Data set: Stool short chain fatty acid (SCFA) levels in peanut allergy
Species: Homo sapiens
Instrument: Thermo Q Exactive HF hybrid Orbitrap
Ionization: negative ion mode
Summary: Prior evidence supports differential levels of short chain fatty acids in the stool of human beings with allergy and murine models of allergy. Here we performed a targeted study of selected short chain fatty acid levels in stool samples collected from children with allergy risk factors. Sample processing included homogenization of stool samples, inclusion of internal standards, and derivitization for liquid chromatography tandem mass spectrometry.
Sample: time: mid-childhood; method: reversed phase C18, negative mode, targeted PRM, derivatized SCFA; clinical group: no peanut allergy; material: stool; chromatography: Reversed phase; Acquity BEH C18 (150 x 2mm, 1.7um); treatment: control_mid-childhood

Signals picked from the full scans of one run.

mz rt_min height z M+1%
233.946 5.96 1.0e4 - -
404.084 5.96 9.7e3 - -
409.076 5.96 9.2e3 - -
291.874 5.96 6.8e3 - -
247.890 5.97 7.0e3 - -
214.883 5.97 6.6e3 - -
488.828 5.97 6.6e3 - -
168.948 5.97 6.2e3 - -
200.997 5.98 2.3e4 - -
174.913 5.98 1.8e4 - -
369.861 5.98 7.5e3 - -
433.836 5.98 7.3e3 - -
284.916 5.98 7.6e3 - -
307.922 5.98 6.9e3 - -
189.870 5.99 1.2e4 - -
210.983 5.99 8.2e3 - -
426.848 5.99 7.1e3 - -
217.071 5.99 6.9e3 - -
417.925 5.99 6.5e3 - -
152.924 5.99 6.7e3 - -
160.841 6.00 1.9e4 - -
201.112 6.00 6.9e3 - -
222.919 6.00 6.4e3 - -
315.863 6.00 1.1e4 - -
411.893 6.00 8.8e3 - -
215.067 6.00 6.8e3 - -
199.002 6.00 6.7e3 - -
301.905 6.00 6.1e3 - -
242.875 6.01 9.2e3 - -
245.893 6.01 6.4e3 - -
188.887 6.01 6.2e3 - -
182.899 6.01 1.4e4 - -
337.889 6.01 8.9e3 - -
176.900 6.01 8.2e3 - -
183.914 6.01 7.7e3 - -
464.868 6.01 7.0e3 - -
373.132 6.01 6.6e3 - -
247.890 6.02 7.2e3 - -
173.045 6.02 6.8e3 - -
432.865 6.02 6.6e3 - -
324.942 6.02 7.8e3 - -
287.905 6.03 7.5e3 - -
194.936 6.03 6.6e3 - -
274.960 6.03 6.9e3 - -
180.930 6.04 1.1e4 - -
447.211 6.04 8.3e3 - -
168.947 6.04 8.1e3 - -
204.966 6.04 7.6e3 - -
174.996 6.05 1.7e4 - -
181.015 6.05 1.1e4 - -
220.923 6.05 8.7e3 - -
235.990 6.05 8.3e3 - -
312.875 6.05 6.5e3 - -
269.049 6.05 7.8e3 - -
172.829 6.05 6.7e3 - -
488.828 6.05 6.6e3 - -
384.215 6.05 6.1e3 - -
373.905 6.06 8.3e3 - -
192.970 6.06 7.1e3 - -
214.883 6.06 6.5e3 - -
265.927 6.06 1.3e4 - -
444.891 6.07 8.6e3 - -
323.900 6.07 7.8e3 - -
212.886 6.07 8.1e3 - -
464.869 6.07 6.2e3 - -
254.905 6.08 9.0e3 - -
263.150 6.08 1.0e4 - -
384.875 6.08 7.3e3 - -
333.915 6.08 6.2e3 - -
257.984 6.09 7.9e3 - -
247.890 6.09 6.9e3 - -
244.939 6.09 6.6e3 - -
307.104 6.09 9.1e3 - -
231.863 6.09 7.9e3 - -
209.918 6.09 7.2e3 - -
470.886 6.09 7.2e3 - -
216.888 6.09 6.7e3 - -
287.113 6.09 6.5e3 - -
191.931 6.09 6.3e3 - -
306.858 6.09 6.1e3 - -
240.994 6.10 1.5e4 - -
164.045 6.10 7.9e3 - -
226.110 6.10 7.6e3 - -
230.965 6.10 6.1e3 - -
329.106 6.10 6.2e3 - -
314.873 6.10 6.2e3 - -
334.065 6.10 1.0e4 - -
265.910 6.10 8.8e3 - -
168.947 6.10 7.9e3 - -
217.071 6.10 6.6e3 - -
291.874 6.10 6.3e3 - -
283.064 6.11 2.0e4 - -
185.042 6.11 9.7e3 - -
242.874 6.11 8.7e3 - -
155.143 6.11 7.6e3 - -
259.013 6.11 7.3e3 - -
209.012 6.11 6.9e3 - -
196.921 6.11 6.6e3 - -
153.996 6.11 1.8e4 - -
313.880 6.11 7.0e3 - -
